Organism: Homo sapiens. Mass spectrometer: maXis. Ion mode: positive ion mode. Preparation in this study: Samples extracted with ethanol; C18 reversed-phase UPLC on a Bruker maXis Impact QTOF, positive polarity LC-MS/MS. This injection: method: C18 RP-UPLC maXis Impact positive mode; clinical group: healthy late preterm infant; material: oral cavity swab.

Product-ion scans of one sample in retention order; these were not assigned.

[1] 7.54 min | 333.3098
strong (>30%): 89.0631 151.1018 85.1040 240.2751 91.0577
medium (5-30%): 71.0883 149.0647 133.0909 105.0376 107.0746

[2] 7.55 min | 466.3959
strong (>30%): 89.0629 133.0905
medium (5-30%): 177.1177 85.1045 283.1842 71.0884 252.1745 239.1550 134.0946 183.2175

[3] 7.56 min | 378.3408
strong (>30%): 89.0630 133.0897 195.1288
medium (5-30%): 85.1047 71.0890 151.1016 107.0746 177.1172 90.0663 230.1623

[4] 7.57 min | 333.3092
strong (>30%): 89.0631 151.1013 240.2765 149.0643 91.0566
medium (5-30%): 85.1048 71.0897 133.0905 105.0383 107.0733

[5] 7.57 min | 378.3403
strong (>30%): 89.0631 133.0898 195.1285
medium (5-30%): 85.1040 71.0890 177.1157 151.1002 107.0736 196.1340 90.0686

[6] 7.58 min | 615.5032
strong (>30%): 133.0901 89.0629 177.1177
medium (5-30%): 597.4739 183.2168 415.2654 221.1449 85.1045 271.2719 598.4771

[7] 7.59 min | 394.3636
strong (>30%): 133.0905 195.1279 89.0626
medium (5-30%): 85.1046 151.1020 177.1177 377.3372 71.0889 230.1574 90.0687

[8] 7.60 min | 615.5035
strong (>30%): 133.0902 89.0630 177.1175
medium (5-30%): 597.4736 183.2163 415.2654 85.1043 221.1454 598.4785 134.0933

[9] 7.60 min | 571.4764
strong (>30%): 133.0901 89.0630 177.1176
medium (5-30%): 371.2380 553.4467 183.2164 85.1045 271.2715 221.1447 134.0938

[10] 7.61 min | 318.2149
strong (>30%): 318.2154 251.0873 233.0765 207.0601
medium (5-30%): 149.0647 277.1025 161.0697 163.0327 150.0665 227.1123

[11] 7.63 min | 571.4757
strong (>30%): 133.0899 89.0629 177.1173
medium (5-30%): 371.2382 553.4443 183.2163 85.1043 221.1444 134.0934 271.2709

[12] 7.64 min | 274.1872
strong (>30%): 207.0608 251.0876 183.0835 161.0698 274.1887 163.0330 233.0767 181.0428 139.0559 145.0210

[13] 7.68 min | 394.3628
strong (>30%): 89.0624 133.0896 195.1277
medium (5-30%): 151.1006 85.1041 177.1171 71.0881 377.3329 107.0736 196.1314

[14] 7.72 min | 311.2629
strong (>30%): 149.0636 105.0371
medium (5-30%): 311.2634
weak (<5%): 107.0895

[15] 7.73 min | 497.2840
strong (>30%): 497.2843
medium (5-30%): 441.2197
weak (<5%): 395.2128 442.2267 133.0886 367.1436 89.0628 177.1162 367.2155 293.1420

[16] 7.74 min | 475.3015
strong (>30%): 141.0222 187.0286 169.0176 159.0330 123.0107
medium (5-30%): 215.0246 197.0144 225.0807 188.0299 170.0201

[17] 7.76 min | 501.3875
strong (>30%): 501.3880
medium (5-30%): 499.3846
weak (<5%): 441.3297 499.3172 485.3535 261.1154

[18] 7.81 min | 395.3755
strong (>30%): 145.1049 159.1210 395.3762 147.1206 133.1037
medium (5-30%): 173.1362 157.1054 131.0892 81.0726 105.0719

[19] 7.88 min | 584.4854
strong (>30%): 133.0891 89.0628 177.1167 371.2360
medium (5-30%): 567.4561 197.2318 85.1040 584.4869 134.0930 568.4637

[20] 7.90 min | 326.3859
strong (>30%): 326.3860
medium (5-30%): 186.2265
weak (<5%): 187.2296 184.2106

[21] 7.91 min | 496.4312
strong (>30%): 133.0887 89.0627 283.1801 177.1150
medium (5-30%): 85.1036 197.2309 479.4037 71.0891 149.1373 239.1538

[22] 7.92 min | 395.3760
strong (>30%): 145.1045 159.1208 395.3757 147.1206 133.1046
medium (5-30%): 173.1372 131.0888 95.0881 105.0727 107.0878

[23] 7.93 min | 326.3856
strong (>30%): 326.3856
medium (5-30%): 186.2262
weak (<5%): 187.2296 184.2108

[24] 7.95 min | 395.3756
strong (>30%): 159.1207 145.1046 395.3767 147.1204 133.1040
medium (5-30%): 81.0722 95.0884 173.1361 105.0725 131.0885

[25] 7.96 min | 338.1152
strong (>30%): 338.1169 224.1312
medium (5-30%): 336.2596 215.0280 107.0889 179.0065

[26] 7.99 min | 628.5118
strong (>30%): 133.0891 325.2086 89.0623 177.1174 415.2636
medium (5-30%): 333.2894 625.0504 337.1134 628.5140 625.4363

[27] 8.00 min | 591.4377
strong (>30%): 411.3711 589.4411 412.3737
weak (<5%): 413.3766 429.3832

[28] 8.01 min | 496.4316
strong (>30%): 89.0624 133.0893 177.1169 439.2017 283.1818
medium (5-30%): 383.1369 493.3371 261.1133 195.1283 135.1187

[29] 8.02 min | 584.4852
strong (>30%): 133.0898 177.1171 89.0633 371.2383
medium (5-30%): 289.2531 581.4077 333.2863 149.0631 584.4836 558.0268

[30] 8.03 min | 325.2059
strong (>30%): 186.2263 325.2056
medium (5-30%): 187.2307 269.1396 184.2077 197.0149 207.0579 251.0849

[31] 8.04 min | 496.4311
strong (>30%): 133.0905 89.0620 493.3376 283.1822 439.2078
medium (5-30%): 177.1180 121.1060 261.1179 494.3433 135.1218

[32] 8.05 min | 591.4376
strong (>30%): 589.4398 411.3703
medium (5-30%): 412.3746
weak (<5%): 133.0882 165.0934 393.3632 89.0624 333.2856

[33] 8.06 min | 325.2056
strong (>30%): 325.2069 186.2262
medium (5-30%): 269.1446 215.0278 184.2099 266.2649 233.0704

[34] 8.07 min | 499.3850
strong (>30%): 499.3847
medium (5-30%): 497.3679 496.2642
weak (<5%): 133.0890 121.0677 289.2621 261.1159 315.1887 165.0937 440.2065

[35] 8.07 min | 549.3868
strong (>30%): 549.3875
medium (5-30%): 546.4171 547.4144 547.3736 337.1104
weak (<5%): 233.0822 546.3541 338.1225 329.2514 545.4145

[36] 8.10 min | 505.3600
strong (>30%): 505.3600
medium (5-30%): 502.3908 503.3926
weak (<5%): 101.0636 337.1751 156.0798 109.1028 127.1176 199.0969 125.0994

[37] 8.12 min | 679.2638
strong (>30%): 365.1434 337.1113
medium (5-30%): 366.1463 677.4905 338.1158 367.1491
weak (<5%): 184.0804 339.1119 133.0897 514.4146

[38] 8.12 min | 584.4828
strong (>30%): 89.0626 133.0879 117.0945 582.3962 582.3232 581.3099 103.0778 177.1163 581.4202
medium (5-30%): 403.2482

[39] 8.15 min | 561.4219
strong (>30%): 559.3906
medium (5-30%): 117.0931 325.2069 261.1117 175.1378 561.4196 233.1836 157.1233 149.0604
weak (<5%): 99.0837

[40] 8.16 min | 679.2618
strong (>30%): 365.1427 337.1113
medium (5-30%): 366.1453 677.4910 184.0770 338.1148
weak (<5%): 514.4199 677.2495 367.1459 339.1202

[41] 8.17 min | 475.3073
strong (>30%): 251.0518 307.1165 363.1792
medium (5-30%): 364.1817 308.1186 252.0574 147.1204 419.2478 472.3797
weak (<5%): 473.3440

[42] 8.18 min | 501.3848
strong (>30%): 499.3843 501.3869
medium (5-30%): 498.2852 499.3022 442.2196
weak (<5%): 498.3758 499.2607 441.2202 261.1175 386.1524

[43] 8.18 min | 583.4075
strong (>30%): 583.4051
weak (<5%): 117.0935 580.3923 447.3025 133.0909 505.3420 267.1613 581.4136 558.0242 175.1358

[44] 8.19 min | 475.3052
strong (>30%): 307.1159 251.0516 363.1797
medium (5-30%): 364.1840 308.1182 252.0563 147.1199 419.2425 145.0898 89.0250

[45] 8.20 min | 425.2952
strong (>30%): 425.2955
weak (<5%): 180.9949 152.9962 199.0050 134.9888 162.9826 119.0879 123.1195 149.1356 423.2763

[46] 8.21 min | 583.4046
strong (>30%): 583.4056
medium (5-30%): 580.3962
weak (<5%): 117.0957 267.1653 558.0304 581.3173 581.4011 580.9012 337.1101 313.2048

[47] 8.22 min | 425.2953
strong (>30%): 425.2967
medium (5-30%): 180.9931 152.9967 199.0046
weak (<5%): 162.9827 149.1377 135.1213 93.0736 141.0211 121.1041

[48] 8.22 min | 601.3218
strong (>30%): 601.3228 315.1031
medium (5-30%): 527.2480 545.2573 259.0390 179.0719 471.1842 499.2523
weak (<5%): 528.2541 316.1066

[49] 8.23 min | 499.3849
strong (>30%): 499.3852 497.2846 497.3689
medium (5-30%): 441.2200 467.3634
weak (<5%): 468.3580 381.2818 442.2198 269.1407 121.1042

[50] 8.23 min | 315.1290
strong (>30%): 149.0631 105.0358
medium (5-30%): 150.0657
weak (<5%): 106.0399

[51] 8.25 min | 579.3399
strong (>30%): 263.0004 180.9936 235.0047
medium (5-30%): 244.9893 319.0639 199.0048 264.0031 237.0570 219.0094 162.9828

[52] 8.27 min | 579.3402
strong (>30%): 263.0005 180.9936 235.0049
medium (5-30%): 244.9897 319.0645 199.0043 237.0569 264.0033 219.0096 216.9944

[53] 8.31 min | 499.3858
strong (>30%): 499.3845
medium (5-30%): 497.3680 497.2976
weak (<5%): 381.2852 441.2298 85.1036

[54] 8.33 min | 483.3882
strong (>30%): 483.3882
medium (5-30%): 481.3739 481.2824 481.3341
weak (<5%): 480.2855 105.0379 424.2023

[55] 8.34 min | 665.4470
strong (>30%): 665.4485 445.3194
medium (5-30%): 365.1425 663.4075 325.2069 367.1255 525.2919 663.4744 663.9040 446.3275

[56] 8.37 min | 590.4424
strong (>30%): 397.2265 379.2181 117.0936 175.1353 180.9936 323.1548 143.0379 227.0950 587.3801 533.2573

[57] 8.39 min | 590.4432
strong (>30%): 587.4219 588.4257
medium (5-30%): 209.0628 117.0934 265.1258 108.0909 175.1346 99.0832 587.8751 233.1819

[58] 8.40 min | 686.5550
strong (>30%): 133.0890 89.0620 177.1167 125.0029
medium (5-30%): 686.5508 683.4783 683.4088 169.0294 85.1035 684.4283

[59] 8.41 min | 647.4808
strong (>30%): 647.4807 337.1113
weak (<5%): 338.1154 644.4039 133.0887 645.4058 89.0632 169.0278 281.1397 124.9988

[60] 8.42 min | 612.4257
strong (>30%): 612.4248
medium (5-30%): 609.4061
weak (<5%): 608.8779 609.3484 180.9947 117.0920 179.0726 177.1182 315.1029 269.1416
